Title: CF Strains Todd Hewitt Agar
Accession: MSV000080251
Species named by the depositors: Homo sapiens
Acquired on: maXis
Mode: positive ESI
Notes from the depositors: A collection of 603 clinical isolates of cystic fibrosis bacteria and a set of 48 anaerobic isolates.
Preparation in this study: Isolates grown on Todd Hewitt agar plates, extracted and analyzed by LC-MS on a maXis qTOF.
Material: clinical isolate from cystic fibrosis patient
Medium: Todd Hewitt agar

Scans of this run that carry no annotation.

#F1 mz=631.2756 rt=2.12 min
129.099 165
161.981 85
166.055 261
167.088 110
188.073 83
199.107 281
209.095 110
222.121 140
240.141 141
263.105 999
264.108 345
265.109 100
284.124 89
342.188 80
369.178 128
402.240 100
567.280 94
631.272 563

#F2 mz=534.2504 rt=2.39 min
98.972 161
106.099 220
110.077 284
115.056 148
146.059 204
147.072 148
155.083 152
165.069 148
170.095 148
171.111 193
188.070 999
217.082 198
223.133 198
239.096 150
241.108 152
274.141 213
285.073 170
373.228 170

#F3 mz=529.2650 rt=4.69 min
105.910 46
126.090 42
130.065 200
154.082 42
213.129 42
227.118 999
228.120 275
229.157 197
231.153 39
245.128 55
250.127 42
255.111 802
256.116 172
257.131 53
283.106 309
284.115 96
396.195 62
483.248 50

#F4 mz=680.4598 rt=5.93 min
129.106 259
135.003 208
140.046 313
152.053 212
211.147 212
230.147 201
235.010 215
268.961 208
302.842 226
324.054 223
342.956 201
394.057 198
437.350 208
479.907 198
489.241 287
498.962 226
676.539 262
680.460 999

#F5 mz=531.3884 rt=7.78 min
95.085 142
119.085 142
164.926 99
171.116 99
241.145 121
261.143 117
265.203 127
277.081 86
284.154 106
290.320 106
315.191 121
325.266 112
345.239 97
362.969 145
386.225 121
417.274 138
489.053 104
531.386 999

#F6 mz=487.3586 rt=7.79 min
96.930 133
135.047 145
175.086 135
230.066 145
240.914 111
249.257 111
269.167 135
301.063 154
305.245 111
307.107 113
318.990 169
327.942 111
368.982 203
389.733 152
427.204 113
481.307 133
485.218 111
487.361 999

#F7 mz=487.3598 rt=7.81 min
91.054 123
127.074 119
135.115 100
142.943 105
155.120 100
223.092 101
244.870 150
286.832 101
357.239 100
371.059 105
371.166 125
383.075 103
389.243 98
394.295 119
417.206 101
424.174 103
468.395 100
487.361 999

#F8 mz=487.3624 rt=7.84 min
121.100 115
125.099 146
153.067 120
164.929 141
176.063 148
184.984 134
185.059 105
188.925 134
215.056 163
221.086 115
250.090 141
251.156 117
342.144 105
343.226 131
378.203 146
429.118 108
485.390 122
487.360 999

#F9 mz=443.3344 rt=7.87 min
55.908 70
95.006 93
142.945 88
148.033 99
166.118 85
173.132 82
199.768 96
207.097 76
221.030 82
229.000 73
235.124 73
239.251 85
268.203 85
301.115 76
341.326 73
400.227 85
406.226 73
443.335 999

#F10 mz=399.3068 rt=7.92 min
123.117 118
177.035 114
198.066 137
227.892 152
283.269 116
286.092 94
296.292 84
308.068 66
311.167 69
346.223 109
369.356 96
399.307 999

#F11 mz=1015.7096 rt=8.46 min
140.069 66
350.295 51
353.272 77
383.911 62
434.238 54
519.265 61
520.242 53
577.952 61
608.384 70
672.594 55
685.430 999
685.575 57
686.443 405
687.438 163
689.883 68
806.049 60
896.279 54
997.142 57

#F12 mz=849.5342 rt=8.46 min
132.095 110
192.143 114
218.113 99
236.968 138
268.066 123
284.814 121
301.184 121
373.197 108
384.881 100
385.135 104
436.208 119
441.121 108
464.375 119
465.352 169
465.412 146
477.263 110
519.265 999
520.265 294

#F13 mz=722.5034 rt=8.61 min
89.064 98
129.101 62
154.969 73
208.130 60
219.115 58
266.243 56
313.270 54
345.290 63
347.265 60
469.219 58
495.266 88
551.329 53
663.454 152
664.451 54
685.438 999
686.441 102
719.448 54
719.906 56

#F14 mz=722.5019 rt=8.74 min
95.085 69
175.094 67
215.193 63
224.883 58
293.121 61
551.336 202
577.512 86
607.391 106
636.278 62
646.691 63
660.325 61
663.459 125
667.357 59
685.437 999
685.528 80
686.442 102
719.500 82
720.494 139

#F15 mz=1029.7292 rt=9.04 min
235.941 100
314.144 93
317.064 99
353.147 93
365.138 274
365.172 87
365.237 100
367.282 999
368.282 220
368.426 118
369.397 87
372.222 87
385.763 88
575.503 119
576.498 90
642.420 103
685.432 758
686.439 298

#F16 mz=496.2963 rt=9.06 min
133.086 90
140.069 136
155.182 103
184.972 75
186.131 93
201.096 93
203.148 75
233.189 104
239.026 81
269.284 74
325.165 83
398.272 77
409.976 86
414.744 92
432.244 87
449.317 90
469.431 84
496.296 999

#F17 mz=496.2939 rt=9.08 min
125.132 123
127.110 92
130.169 77
154.089 80
162.903 83
187.147 90
200.133 78
212.252 78
261.181 74
317.220 77
317.280 77
339.072 71
355.145 74
374.400 114
382.965 87
459.807 80
493.542 101
496.294 999

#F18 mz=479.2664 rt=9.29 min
130.049 71
175.148 73
176.057 88
182.891 74
188.149 88
218.116 81
219.065 125
242.282 73
257.869 64
269.186 107
291.112 90
347.235 132
358.765 67
422.422 133
423.206 81
477.341 67
477.449 66
479.267 999

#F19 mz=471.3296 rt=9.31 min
109.098 123
116.056 151
185.080 127
227.213 127
264.062 145
289.101 235
311.292 161
340.017 145
345.159 362
358.016 137
401.222 999
401.281 233
417.221 139
427.006 149
457.284 215
458.286 197
468.470 127
471.328 191

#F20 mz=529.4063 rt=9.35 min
105.069 132
137.139 176
144.081 164
201.121 154
219.104 164
238.117 132
240.035 142
241.149 149
252.879 135
283.263 135
283.303 149
284.271 137
329.206 142
368.362 159
371.157 135
371.199 149
389.171 156
529.406 999

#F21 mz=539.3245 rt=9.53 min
45.070 154
95.087 143
118.087 145
171.136 136
196.143 114
269.180 143
281.293 127
282.279 197
284.291 130
296.996 139
328.291 116
337.105 141
372.176 125
481.293 152
483.288 125
537.441 210
537.614 125
539.324 999

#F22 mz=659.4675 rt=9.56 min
177.114 125
188.152 136
297.287 154
313.274 148
387.232 129
401.220 135
430.377 133
439.212 121
457.291 135
472.731 152
491.385 164
495.264 554
495.339 125
551.327 902
571.423 121
607.388 469
657.298 144
659.469 999

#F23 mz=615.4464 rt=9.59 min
117.090 133
133.086 151
144.076 101
181.078 91
184.889 100
216.060 123
262.249 106
311.288 111
369.138 88
389.336 91
390.298 103
419.234 85
421.225 90
515.343 93
550.155 113
612.388 161
613.342 221
615.444 999

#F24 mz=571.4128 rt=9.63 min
146.094 72
163.108 67
189.159 66
205.135 62
232.133 78
260.165 76
279.186 62
283.254 63
284.157 62
312.292 149
371.244 66
403.201 82
404.192 65
455.303 64
543.251 63
568.503 63
569.311 139
571.414 999

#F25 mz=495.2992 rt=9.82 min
113.128 51
119.083 59
140.105 47
147.115 47
149.026 55
149.046 48
162.042 47
168.007 50
209.110 46
221.151 44
268.225 46
334.341 59
379.271 46
379.317 47
423.040 55
474.354 60
493.218 43
495.299 999

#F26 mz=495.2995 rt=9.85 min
76.941 101
150.025 100
162.014 91
162.906 107
177.062 100
182.118 114
281.160 93
299.049 89
304.970 100
315.287 100
321.177 93
379.287 100
421.321 110
451.318 94
493.220 171
493.351 156
493.545 110
495.297 999

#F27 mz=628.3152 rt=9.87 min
132.043 66
132.070 44
144.074 41
241.176 44
385.151 65
422.067 47
426.773 47
441.215 105
442.220 54
462.231 42
497.277 999
497.340 94
498.281 321
499.283 96
554.322 41
570.473 47
592.371 45
628.314 197

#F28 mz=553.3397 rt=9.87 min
133.092 149
139.073 145
184.111 119
213.159 147
245.178 161
252.980 119
275.111 147
283.261 145
385.170 185
405.312 121
450.979 123
474.770 131
513.305 121
534.894 131
550.627 942
551.323 447
551.625 826
553.339 999

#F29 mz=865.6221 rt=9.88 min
81.070 87
190.902 95
199.129 125
242.285 94
286.811 73
404.201 80
487.862 87
557.453 78
562.034 76
630.304 73
645.452 74
698.448 97
698.930 73
699.476 108
860.220 84
862.677 83
863.208 77
865.619 999

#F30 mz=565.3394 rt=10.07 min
102.089 176
203.105 165
255.055 165
261.126 176
267.262 167
276.115 205
281.286 165
282.274 165
283.279 185
310.304 583
312.324 292
327.337 277
348.296 173
360.156 196
373.208 173
558.937 173
563.410 231
565.339 999

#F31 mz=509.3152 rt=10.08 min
85.103 141
109.103 197
125.154 160
132.098 148
149.018 160
153.089 134
176.074 141
226.878 136
235.123 160
253.132 129
256.260 237
283.267 209
321.074 132
343.144 195
483.259 167
491.959 169
507.330 477
509.315 999

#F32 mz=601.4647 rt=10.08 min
131.083 111
184.886 140
185.075 100
193.084 105
213.112 92
221.148 90
250.171 95
255.240 101
304.009 95
320.148 90
329.232 105
426.744 117
461.314 89
462.386 89
463.228 98
488.328 100
599.460 157
601.468 999

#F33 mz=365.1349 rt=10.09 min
86.975 647
90.978 999
116.108 746
134.107 704
183.181 816
184.165 478
201.113 619
223.154 563
228.883 676
243.103 746
247.903 718
270.140 605
270.199 619
275.123 633
296.158 478
318.312 591
349.340 436
363.181 521

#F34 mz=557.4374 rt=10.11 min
87.047 55
133.084 52
133.100 55
145.101 69
146.102 55
185.890 51
326.320 53
339.222 61
366.378 52
367.859 72
400.902 55
459.279 52
515.352 55
534.710 64
550.048 53
554.867 52
555.444 53
557.437 999

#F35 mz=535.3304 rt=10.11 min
80.945 139
95.091 155
225.110 129
226.893 139
282.280 580
299.308 256
355.284 134
431.260 181
445.269 134
469.199 139
475.415 127
477.355 127
482.297 129
532.337 207
532.385 134
533.339 282
533.381 237
535.332 999

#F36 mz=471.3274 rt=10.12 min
86.093 109
109.099 104
116.053 141
164.075 162
177.061 121
181.159 100
184.894 111
269.128 100
305.289 98
314.200 100
336.267 121
387.194 128
414.100 140
426.342 98
427.266 113
469.203 106
469.385 999
471.322 407

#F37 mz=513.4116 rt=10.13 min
91.052 62
92.026 85
101.061 59
133.084 58
178.084 53
212.258 62
256.259 80
285.298 65
369.764 74
373.224 56
401.292 53
426.243 52
475.328 68
508.090 67
510.355 59
511.213 55
511.401 94
513.409 999

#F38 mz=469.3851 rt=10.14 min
86.097 70
109.097 69
145.106 76
157.080 78
180.004 85
198.969 105
212.162 73
254.253 73
258.170 91
267.149 85
311.078 70
371.893 70
398.402 84
422.435 80
467.205 78
467.302 86
467.539 79
469.387 999

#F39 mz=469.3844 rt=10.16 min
149.130 92
154.084 84
172.115 115
184.821 90
207.142 79
217.186 79
227.213 79
242.276 76
254.250 94
255.255 83
285.288 80
311.084 90
311.310 110
331.258 89
368.351 80
458.448 90
463.797 99
469.386 999

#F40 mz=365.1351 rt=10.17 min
74.031 999
85.103 714
100.038 559
120.089 535
148.871 606
163.068 535
184.890 963
195.189 678
216.984 547
217.139 583
249.043 654
252.061 583
267.272 583
287.127 511
320.169 701
349.321 571
363.169 571
363.207 595

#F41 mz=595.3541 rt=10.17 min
111.034 170
133.100 182
137.090 185
155.068 185
171.115 193
211.176 210
217.119 165
251.875 173
282.828 182
309.324 238
310.306 338
311.306 165
328.323 170
354.130 185
497.277 176
592.492 196
592.591 185
595.353 999

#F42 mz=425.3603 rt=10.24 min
95.070 48
107.086 53
123.121 53
147.115 53
186.113 56
226.211 76
259.129 49
297.189 60
302.227 49
310.228 49
351.229 49
393.143 49
402.911 49
407.294 214
408.294 75
423.252 49
423.325 999
425.356 123

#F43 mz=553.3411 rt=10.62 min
89.058 102
93.068 93
176.065 126
180.965 126
183.211 88
184.070 88
296.106 97
297.249 88
298.344 199
366.822 94
389.002 106
497.281 348
498.275 138
545.831 91
550.626 999
551.355 134
551.633 705
551.830 94

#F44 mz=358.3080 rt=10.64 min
90.978 112
145.099 112
146.879 103
172.042 116
184.888 103
185.893 131
190.897 101
199.124 134
215.064 118
266.022 95
289.947 134
311.184 153
343.287 105
352.430 90
356.292 95
356.341 99
356.386 222
358.308 999

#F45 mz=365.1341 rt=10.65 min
90.970 714
93.070 820
109.104 892
116.107 999
132.099 666
139.158 369
167.137 630
173.131 511
182.152 523
184.883 535
185.887 476
187.814 523
201.045 452
237.108 797
275.191 464
322.303 476
349.332 654
363.313 571

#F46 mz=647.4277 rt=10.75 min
130.156 121
133.085 134
147.047 123
186.120 212
225.165 134
281.143 140
338.004 127
371.241 125
394.736 123
469.233 138
558.481 127
563.359 121
568.372 155
587.550 175
644.444 164
645.487 429
645.537 246
647.429 999

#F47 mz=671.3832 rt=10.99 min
79.044 110
87.044 104
106.971 118
124.087 98
132.107 101
135.020 90
166.013 93
194.998 90
241.776 101
311.293 88
311.346 128
336.968 92
369.792 98
501.289 126
588.549 92
646.428 93
669.433 221
671.383 999

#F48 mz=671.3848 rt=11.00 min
125.094 184
167.922 178
204.064 172
226.947 285
231.066 148
244.991 157
251.084 172
282.288 148
283.265 228
284.869 154
301.208 178
397.293 199
447.340 190
517.006 181
640.921 181
646.420 157
669.456 175
671.382 999

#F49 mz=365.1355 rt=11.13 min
130.156 728
158.969 999
163.030 828
252.971 714
256.267 771
281.840 771
307.112 742
308.176 528
312.336 400
324.324 799
349.332 956
363.325 671

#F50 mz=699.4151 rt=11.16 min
112.046 91
117.092 149
176.063 90
236.949 100
261.167 101
311.012 87
313.190 87
335.199 84
403.230 88
414.262 97
419.229 105
441.455 87
541.484 94
565.517 92
589.310 128
631.448 92
645.383 128
699.416 999

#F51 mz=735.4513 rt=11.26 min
97.096 141
138.139 150
195.000 120
242.282 154
402.280 141
428.182 134
444.031 116
457.558 148
481.205 125
497.278 225
539.478 143
566.406 120
620.606 125
646.507 125
693.348 164
733.402 127
733.542 243
735.453 999

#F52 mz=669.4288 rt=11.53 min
87.049 145
203.125 132
220.176 132
226.952 180
234.178 119
262.177 130
292.113 124
430.109 119
432.263 124
453.188 124
535.398 155
576.021 128
584.896 151
607.398 189
629.372 999
630.374 517
666.554 159
669.432 341

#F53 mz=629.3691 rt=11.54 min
125.062 50
125.098 46
133.083 46
226.948 48
258.945 46
298.020 46
303.135 46
311.295 52
344.233 46
373.157 47
403.879 59
407.992 66
409.966 59
457.544 50
553.332 53
591.408 47
627.305 47
629.367 999

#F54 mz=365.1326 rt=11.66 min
90.978 666
93.072 846
116.056 819
128.111 652
162.996 819
166.156 763
175.030 999
183.186 777
210.047 971
223.087 652
230.983 749
248.967 902
295.111 888
305.163 624
306.150 763
319.148 805
363.158 624
365.134 777

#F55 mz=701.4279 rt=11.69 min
123.056 54
150.064 61
226.946 82
230.168 62
235.903 54
246.105 55
260.163 54
304.976 80
311.298 67
315.084 57
344.259 63
475.297 56
668.305 58
698.477 126
698.944 65
699.429 82
699.462 56
701.425 999

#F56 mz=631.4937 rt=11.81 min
176.073 87
181.959 74
312.289 72
418.249 106
419.243 84
474.313 798
474.376 89
475.315 211
487.720 71
513.394 89
530.373 999
531.375 159
586.435 571
587.440 397
628.390 140
628.577 72
628.778 74
629.087 77

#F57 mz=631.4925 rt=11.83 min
282.163 66
342.208 103
418.251 116
474.311 999
475.313 291
476.309 81
477.866 60
530.372 730
530.484 77
531.376 287
532.384 109
586.433 689
587.436 402
591.399 68
628.756 58
629.085 71
629.432 76
629.552 72

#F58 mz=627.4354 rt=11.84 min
89.062 107
117.090 105
158.963 105
200.115 120
222.865 121
293.133 111
302.215 127
354.878 145
409.277 107
467.300 111
474.312 299
491.168 123
513.249 111
530.371 511
586.437 999
587.450 181
624.386 121
625.390 163

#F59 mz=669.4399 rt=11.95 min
66.945 140
84.045 188
90.975 123
97.100 119
176.064 127
179.121 134
203.163 146
226.951 200
233.180 125
311.291 125
328.066 127
392.900 119
496.841 129
530.379 163
636.065 119
667.175 134
667.532 156
669.443 999

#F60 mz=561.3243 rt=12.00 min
87.044 181
90.978 195
162.057 251
176.076 205
231.095 188
243.128 177
258.106 212
273.844 264
343.192 202
358.139 212
358.161 198
457.267 310
498.275 195
515.335 247
558.495 181
559.153 247
559.384 999
559.513 435
